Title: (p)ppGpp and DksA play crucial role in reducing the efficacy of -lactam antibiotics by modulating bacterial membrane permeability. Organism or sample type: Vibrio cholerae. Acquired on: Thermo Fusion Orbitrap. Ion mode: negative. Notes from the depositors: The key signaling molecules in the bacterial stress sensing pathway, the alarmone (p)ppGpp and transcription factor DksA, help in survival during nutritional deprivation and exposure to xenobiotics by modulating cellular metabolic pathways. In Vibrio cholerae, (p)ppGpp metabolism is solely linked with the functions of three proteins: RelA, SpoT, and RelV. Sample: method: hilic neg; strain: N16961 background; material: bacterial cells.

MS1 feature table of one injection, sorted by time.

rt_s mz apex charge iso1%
1183 387.2756 4.7e3 - -
1185 123.9019 2.0e4 - -
1185 459.3272 1.9e4 1 40
1185 196.9943 1.6e4 - -
1185 409.3115 6.3e3 - -
1185 298.8806 5.4e3 - -
1185 133.9496 5.1e3 - -
1185 404.9525 4.8e3 - -
1186 458.7998 7.0e3 - -
1186 173.9574 5.1e3 - -
1190 171.0674 6.2e3 - -
1190 189.0894 5.1e3 - -
1192 156.0012 9.8e3 - -
1192 123.0562 8.2e3 - -
1192 124.0515 6.7e3 - -
1192 522.7793 6.3e3 - -
1192 271.2282 4.8e3 - -
1193 135.8946 1.0e4 - -
1193 157.0518 5.4e3 - -
1193 604.7823 5.3e3 - -
1193 330.8981 4.7e3 - -
1195 254.8907 8.4e3 - -
1197 270.8588 4.4e4 - -
1197 372.8127 1.0e4 - -
1197 542.7429 7.8e3 - -
1197 506.8053 6.7e3 - -
1197 582.7346 5.8e3 - -
1197 492.7717 5.8e3 - -
1197 173.0042 5.7e3 - -
1197 108.0209 4.8e3 - -
1199 136.8916 2.6e4 - -
1201 160.9493 2.2e4 - -
1201 432.8154 9.1e3 - -
1201 230.9235 8.7e3 - -
1201 142.9960 8.2e3 - -
1201 434.7947 6.3e3 - -
1201 468.7269 5.6e3 - -
1201 137.8917 5.0e3 - -
1202 236.9186 2.0e4 - -
1202 134.8647 7.2e3 - -
1202 396.8388 5.8e3 - -
1202 416.8413 5.8e3 - -
1204 408.7710 1.4e4 - -
1204 264.8428 9.8e3 - -
1204 490.7741 7.6e3 - -
1204 160.9681 5.5e3 - -
1204 514.8186 4.9e3 - -
1204 354.8412 4.8e3 - -
1206 370.8334 1.9e4 - -
1206 310.8513 1.6e4 - -
1206 582.6782 7.7e3 - -
1206 530.7924 5.0e3 - -
1208 158.9700 4.9e4 - -
1208 408.8284 1.2e4 - -
1208 428.7917 8.6e3 - -
1208 444.8232 6.8e3 - -
1208 500.7315 5.5e3 - -
1208 580.7382 4.9e3 - -
1209 134.9436 4.7e4 - -
1209 159.9652 2.0e4 - -
1209 526.7690 8.4e3 - -
1209 540.7456 7.6e3 - -
1209 432.8728 6.3e3 - -
1209 524.7717 6.1e3 - -
1209 214.8714 6.0e3 - -
1209 566.7695 5.5e3 - -
1209 336.8881 5.3e3 - -
1209 100.9854 5.1e3 - -
1209 640.7200 5.0e3 - -
1211 111.0198 4.8e4 - -
1211 220.8873 1.5e4 - -
1211 424.8023 1.3e4 - -
1211 238.8594 8.8e3 - -
1211 604.7254 6.8e3 - -
1211 446.7634 6.3e3 - -
1211 566.7041 5.7e3 - -
1211 590.7488 5.2e3 - -
1211 598.7074 5.0e3 - -
1211 470.7898 4.6e3 - -
1213 252.8926 3.3e4 - -
1213 296.8825 2.3e4 - -
1213 272.8562 2.2e4 - -
1213 318.8644 9.3e3 - -
1213 468.7923 8.0e3 - -
1215 584.6580 5.7e3 - -
1215 171.0671 5.2e3 - -
1215 132.9000 5.1e3 - -
1215 624.7464 4.7e3 - -
1217 484.7584 6.0e3 - -
1217 542.7252 5.8e3 - -
1217 326.1108 5.6e3 - -
1218 326.8252 2.4e4 - -
1218 442.7684 1.8e4 - -
1218 346.2964 9.4e3 - -
1218 410.8263 5.4e3 - -
1218 434.8135 4.7e3 - -
1220 236.8613 3.9e4 - -
1220 442.8258 8.1e3 - -
1220 588.7512 5.1e3 - -
1220 616.6754 4.7e3 - -
1222 334.8384 2.1e4 - -
1222 310.7939 1.8e4 - -
1222 446.7453 6.4e3 - -
1222 372.7943 6.0e3 - -
1222 118.9181 5.9e3 - -
1222 580.6806 4.9e3 - -
1224 328.8174 1.6e4 - -
1224 116.9594 1.5e4 - -
1224 136.9225 1.5e4 - -
1224 444.7658 1.4e4 - -
1224 402.7559 1.0e4 - -
1224 410.7686 9.1e3 - -
1224 426.7939 9.1e3 - -
1224 312.8488 8.4e3 - -
1224 444.7477 7.2e3 - -
1224 508.7456 6.6e3 - -
1224 336.8366 6.2e3 - -
1224 354.8412 5.9e3 - -
1225 111.0198 4.4e4 - -
1225 344.7913 2.7e4 - -
1225 346.7887 2.3e4 - -
1225 370.8150 1.7e4 - -
1225 230.8454 1.4e4 - -
1225 274.8355 9.4e3 - -
1225 80.9166 7.2e3 - -
1227 135.9208 2.7e4 - -
1227 328.8227 1.3e4 - -
1227 506.7479 8.2e3 - -
1227 482.7036 7.8e3 - -
1227 498.7350 7.4e3 - -
1227 298.8618 5.2e3 - -
1227 215.0099 4.9e3 - -
1227 508.7275 4.7e3 - -
1229 426.8007 6.9e3 - -
1229 476.6875 6.1e3 - -
1229 352.2131 4.8e3 - -
1231 212.9574 8.9e3 - -
1231 288.8041 8.2e3 - -
1231 392.7971 7.5e3 - -
1231 460.7973 6.4e3 - -
1231 136.9414 6.2e3 - -
1231 116.9782 6.0e3 - -
1231 372.8312 4.9e3 - -
1232 230.8403 1.9e4 - -
1232 286.8068 1.1e4 - -
1232 294.8200 8.1e3 - -
1232 502.7244 7.8e3 - -
1232 386.7240 6.9e3 - -
1232 466.7295 5.7e3 - -
1232 564.7067 5.1e3 - -
1234 336.8177 6.2e3 - -
1234 74.9617 5.8e3 - -
1234 406.7446 5.3e3 - -
1234 540.6625 5.2e3 - -
1234 243.0063 4.8e3 - -
1236 228.8481 3.1e4 - -
1236 158.1266 6.8e3 - -
1236 460.6565 6.3e3 - -
1236 108.0215 5.7e3 - -
1236 518.6805 5.1e3 - -
1236 616.5928 4.9e3 - -
1238 484.7010 7.9e3 - -
1238 458.7165 5.8e3 - -
1240 272.8381 2.1e4 - -
1240 302.7807 1.9e4 - -
1240 212.8741 1.5e4 - -
1240 384.7839 8.9e3 - -
1240 384.7265 8.1e3 - -
1240 250.8090 7.7e3 - -
1240 482.7610 7.4e3 - -
1241 346.7706 1.2e4 - -
1241 556.6362 5.5e3 - -
1243 134.9255 4.1e4 - -
1243 232.8374 1.3e4 - -
1243 544.7222 6.3e3 - -
1243 556.6937 4.7e3 - -
1245 418.7240 1.5e4 - -
1245 348.7862 9.7e3 - -
1245 312.7915 9.4e3 - -
1245 520.6959 5.3e3 - -
1245 332.8122 4.6e3 - -
1247 558.6335 7.3e3 - -
1247 214.8713 5.1e3 - -
1248 169.8770 9.5e3 - -
1248 376.7134 8.4e3 - -
1248 542.6598 7.7e3 - -
1248 362.7368 5.8e3 - -
1250 135.9208 3.8e4 - -
1250 161.9445 1.6e4 - -
1250 400.7578 1.2e4 - -
1250 518.6983 1.0e4 - -
1250 460.7139 6.9e3 - -
1252 306.7702 1.3e4 - -
1252 452.6438 5.7e3 - -
1252 108.0213 5.4e3 - -
1252 387.2755 5.0e3 - -
1254 143.9913 7.9e3 - -
1254 534.6462 6.6e3 - -
1254 420.7786 5.9e3 - -
1254 518.6152 5.4e3 - -
